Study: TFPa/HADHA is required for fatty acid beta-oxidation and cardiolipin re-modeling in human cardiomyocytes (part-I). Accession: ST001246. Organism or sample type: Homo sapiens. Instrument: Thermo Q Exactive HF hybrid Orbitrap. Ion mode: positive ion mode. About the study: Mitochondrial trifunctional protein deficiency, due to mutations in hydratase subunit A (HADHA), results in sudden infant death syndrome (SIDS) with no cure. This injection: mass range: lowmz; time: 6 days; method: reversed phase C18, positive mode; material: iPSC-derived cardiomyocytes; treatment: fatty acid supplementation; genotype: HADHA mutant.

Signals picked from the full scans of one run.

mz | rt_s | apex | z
258.0974 | 346 | 2.9e5 | -
214.1051 | 346 | 3.4e5 | -
864.5718 | 347 | 8.6e5 | 1
214.1004 | 347 | 7.6e5 | -
194.1176 | 347 | 3.7e5 | -
224.2006 | 347 | 2.5e5 | -
350.2541 | 347 | 2.7e5 | -
121.0283 | 347 | 2.3e5 | -
209.9054 | 347 | 1.7e5 | -
784.6211 | 348 | 5.4e5 | 1
200.0737 | 348 | 4.1e5 | -
195.1573 | 348 | 3.3e5 | -
209.6543 | 348 | 2.8e5 | -
634.5402 | 348 | 2.5e5 | -
860.6139 | 348 | 1.2e6 | 1
847.6897 | 348 | 1.1e6 | 1
732.5898 | 348 | 5.7e5 | 1
199.1519 | 348 | 2.0e5 | -
800.5559 | 349 | 4.5e5 | 1
217.9683 | 349 | 1.7e5 | -
214.0319 | 349 | 1.9e5 | -
259.1474 | 349 | 1.7e5 | -
818.6029 | 349 | 9.0e5 | 1
775.6345 | 349 | 4.1e5 | -
302.1442 | 349 | 3.0e5 | -
821.6723 | 349 | 2.3e5 | -
142.0040 | 349 | 2.2e5 | -
707.4910 | 350 | 6.8e5 | -
536.5310 | 350 | 5.5e5 | -
187.0574 | 350 | 4.4e5 | -
698.5095 | 350 | 3.6e5 | -
214.1052 | 350 | 3.6e5 | -
317.1147 | 350 | 1.7e5 | -
1105.0653 | 350 | 1.7e5 | -
214.9527 | 350 | 1.6e5 | -
1126.0443 | 350 | 1.0e6 | 1
214.1017 | 350 | 8.5e5 | -
160.0227 | 350 | 3.9e5 | -
338.2326 | 350 | 2.6e5 | -
447.3468 | 350 | 2.5e5 | -
